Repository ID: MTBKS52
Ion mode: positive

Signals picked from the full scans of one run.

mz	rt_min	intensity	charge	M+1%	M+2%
182.960	0.70	2.9e2	-	-	-
641.827	0.70	7.1e1	-	-	-
202.969	0.70	6.4e1	-	-	-
110.005	0.71	7.3e2	-	-	-
223.984	0.71	3.2e2	-	-	-
111.014	0.71	2.6e2	-	-	-
112.011	0.71	2.5e2	-	-	-
200.969	0.71	2.0e2	-	-	-
213.912	0.71	1.7e2	-	-	-
151.037	0.71	1.0e2	-	-	-
224.986	0.71	9.7e1	-	-	-
382.909	0.71	9.6e1	-	-	-
184.960	0.71	9.2e1	-	-	-
183.962	0.71	9.0e1	-	-	-
112.972	0.71	7.9e1	-	-	-
268.940	0.71	7.9e1	-	-	-
231.918	0.71	6.7e1	-	-	-
201.969	0.71	6.7e1	-	-	-
299.888	0.71	6.3e1	-	-	-
140.964	0.72	2.2e2	-	-	-
254.934	0.72	1.4e2	-	-	-
128.023	0.72	1.2e2	-	-	-
214.911	0.72	7.5e1	-	-	-
930.514	0.77	9.6e1	-	-	-
1031.437	0.77	9.1e1	-	-	-
528.721	0.78	3.0e2	-	-	-
694.632	0.78	2.1e2	-	-	-
948.484	0.78	1.7e2	-	-	-
510.751	0.78	1.4e2	-	-	-
1030.448	0.78	1.4e2	-	-	-
1032.446	0.78	1.4e2	-	-	-
1114.390	0.78	1.0e2	1	67	-
1284.307	0.78	9.9e1	-	-	-
1048.422	0.78	9.7e1	-	-	-
678.661	0.78	9.7e1	-	-	-
376.788	0.78	9.7e1	-	-	-
426.797	0.78	9.2e1	-	-	-
594.703	0.78	8.1e1	-	-	-
1100.429	0.78	7.0e1	-	-	-
512.749	0.78	6.7e1	-	-	-
1073.418	0.78	6.3e1	-	-	-
1184.364	0.78	6.3e1	-	-	-
290.833	0.79	2.8e3	-	-	-
542.694	0.79	1.4e3	-	-	-
458.740	0.79	1.1e3	-	-	-
292.836	0.79	1.0e3	-	-	-
526.723	0.79	6.0e2	-	-	-
274.864	0.79	4.5e2	-	-	-
442.769	0.79	4.3e2	-	-	-
374.791	0.79	2.4e2	-	-	-
124.927	0.79	2.4e2	-	-	-
710.602	0.79	2.1e2	-	-	-
610.678	0.79	2.0e2	-	-	-
444.770	0.79	1.9e2	-	-	-
862.530	0.79	1.8e2	-	-	-
880.504	0.79	1.5e2	-	-	-
964.462	0.79	1.4e2	-	-	-
294.836	0.79	1.4e2	-	-	-
696.626	0.79	1.3e2	-	-	-
780.581	0.79	1.3e2	-	-	-
612.679	0.79	1.2e2	-	-	-
1046.411	0.79	1.1e2	-	-	-
276.862	0.79	1.1e2	-	-	-
1132.363	0.79	1.0e2	-	-	-
1200.350	0.79	9.9e1	-	-	-
1124.383	0.79	8.7e1	-	-	-
1202.342	0.79	8.5e1	-	-	-
1050.408	0.79	8.2e1	-	-	-
762.606	0.79	8.1e1	-	-	-
950.473	0.79	7.9e1	-	-	-
882.513	0.79	7.7e1	-	-	-
1120.365	0.79	7.2e1	-	-	-
947.481	0.79	6.6e1	-	-	-
1250.322	0.79	6.3e1	-	-	-
914.511	0.79	6.2e1	-	-	-
122.925	0.79	1.1e3	-	-	-
208.881	0.79	6.2e2	-	-	-
878.502	0.79	1.6e2	-	-	-
718.562	0.79	1.2e2	-	-	-
954.465	0.79	7.5e1	-	-	-
1208.331	0.79	7.5e1	-	-	-
208.969	0.81	1.1e3	-	-	-
212.845	0.81	3.9e2	-	-	-
171.016	0.82	4.5e2	-	-	-
185.030	0.82	3.6e2	-	-	-
222.025	0.82	1.9e2	-	-	-
175.120	0.82	1.5e2	-	-	-
104.108	0.83	5.5e2	-	-	-
310.815	0.83	1.9e2	-	-	-
184.073	0.83	1.6e2	-	-	-
258.102	0.85	1.4e2	-	-	-
148.060	0.85	4.8e2	1	9	-
130.051	0.85	3.7e2	-	-	-
104.075	0.85	1.2e2	-	-	-
102.061	0.85	1.0e2	-	-	-
258.105	0.85	1.0e2	-	-	-
147.078	0.87	2.8e2	-	-	-
219.023	0.87	1.9e2	-	-	-
215.014	0.87	9.5e1	-	-	-
203.051	0.88	6.4e1	-	-	-
455.089	0.90	5.8e2	1	20	-
138.056	0.90	2.9e2	-	-	-
293.050	0.91	6.7e2	-	-	-
263.007	0.92	5.3e2	1	9	-
116.072	0.92	3.8e2	-	-	-
382.059	0.94	7.9e2	-	-	-
543.096	0.94	7.1e2	1	24	14
383.060	0.94	5.9e2	1	20	-
1065.226	0.94	1.3e2	-	-	-
541.105	0.94	9.4e1	-	-	-
724.145	0.94	8.6e1	1	53	-
366.096	0.94	7.8e1	-	-	-
558.049	0.94	7.3e1	-	-	-
325.098	0.95	4.3e2	-	-	-
335.052	0.95	3.1e2	-	-	-
127.041	0.95	2.5e2	-	-	-
145.051	0.95	1.6e2	-	-	-
123.060	0.95	1.1e2	-	-	-
514.092	0.95	9.8e1	-	-	-
576.061	0.95	9.6e1	1	43	-
348.052	0.96	5.8e2	-	-	-
484.082	0.96	1.1e2	-	-	-
217.127	0.96	7.1e1	-	-	-
837.061	0.96	7.6e1	-	-	-
118.090	1.01	9.4e1	1	10	-
277.962	1.12	7.5e1	-	-	-
118.090	1.29	1.2e2	-	-	-
348.053	1.30	5.9e2	-	-	-
277.025	1.30	8.3e1	-	-	-
185.006	1.34	1.0e2	-	-	-
150.060	1.41	1.2e2	-	-	-
133.036	1.43	7.3e1	-	-	-
242.984	1.47	1.3e2	-	-	-
462.953	1.47	1.2e2	-	-	-
113.027	1.47	7.4e1	-	-	-
141.020	1.47	6.6e1	-	-	-
125.028	1.47	6.4e1	-	-	-
169.012	1.48	2.2e2	-	-	-
143.037	1.48	6.5e1	-	-	-
139.005	1.50	1.8e2	-	-	-
438.959	1.50	1.7e2	-	-	-
437.951	1.50	1.6e2	-	-	-
409.001	1.50	9.6e1	-	-	-
111.011	1.50	6.7e1	-	-	-
129.022	1.51	1.8e2	-	-	-
165.055	1.67	1.6e2	-	-	-
123.047	1.68	1.5e2	-	-	-
141.963	1.78	8.9e1	-	-	-
322.071	1.81	6.9e1	-	-	-
330.044	1.82	8.8e1	-	-	-
322.074	1.82	6.5e1	-	-	-
332.123	1.83	1.1e2	-	-	-
113.039	1.84	6.8e1	-	-	-
182.078	1.88	4.8e2	1	17	-
165.054	1.88	3.6e2	1	16	-
136.078	1.88	1.7e2	-	-	-
123.048	1.88	7.3e1	-	-	-
147.046	1.88	7.1e1	-	-	-
307.067	1.89	1.7e2	2	25	-
613.118	1.89	9.3e1	1	36	-
101.029	1.89	7.7e1	-	-	-
348.054	1.96	1.9e2	-	-	-
132.102	1.97	3.2e2	1	11	-
269.099	1.99	2.5e2	-	-	-
132.102	2.05	4.7e2	-	-	-
152.058	2.05	9.9e1	-	-	-
346.101	2.11	7.4e1	-	-	-
113.969	2.18	6.3e1	-	-	-
158.963	2.49	8.7e1	-	-	-
120.081	2.55	5.9e2	-	-	-
121.088	2.55	9.0e1	-	-	-
220.114	2.71	2.2e2	-	-	-
219.130	2.73	1.1e2	-	-	-
219.049	2.87	6.9e1	-	-	-
474.147	2.93	1.9e2	-	-	-
319.124	2.93	6.2e1	-	-	-
158.964	2.98	1.0e2	-	-	-
158.961	3.17	8.3e1	-	-	-
188.066	3.20	5.2e2	-	-	-
205.093	3.20	2.1e2	-	-	-
561.197	3.27	6.1e1	-	-	-
158.961	3.44	7.7e1	-	-	-
113.969	3.45	6.4e1	-	-	-
581.108	3.61	1.7e3	1	33	-
177.056	3.65	6.2e1	-	-	-
595.126	3.79	1.3e2	-	-	-
158.965	3.81	9.1e1	-	-	-
581.109	3.86	1.7e3	1	33	9
245.181	3.87	8.1e1	1	16	-
565.114	3.89	3.2e3	1	32	9
233.082	3.90	8.4e1	-	-	-
611.116	3.92	2.8e3	1	34	10
610.111	3.93	6.8e1	-	-	-
565.114	4.06	2.2e3	1	32	10
340.058	4.08	5.0e2	-	-	-
437.971	4.08	1.0e2	-	-	-
731.004	4.08	7.6e1	-	-	-
433.995	4.08	7.5e1	-	-	-
449.082	4.12	8.4e2	1	21	7
565.113	4.16	3.7e3	1	38	-
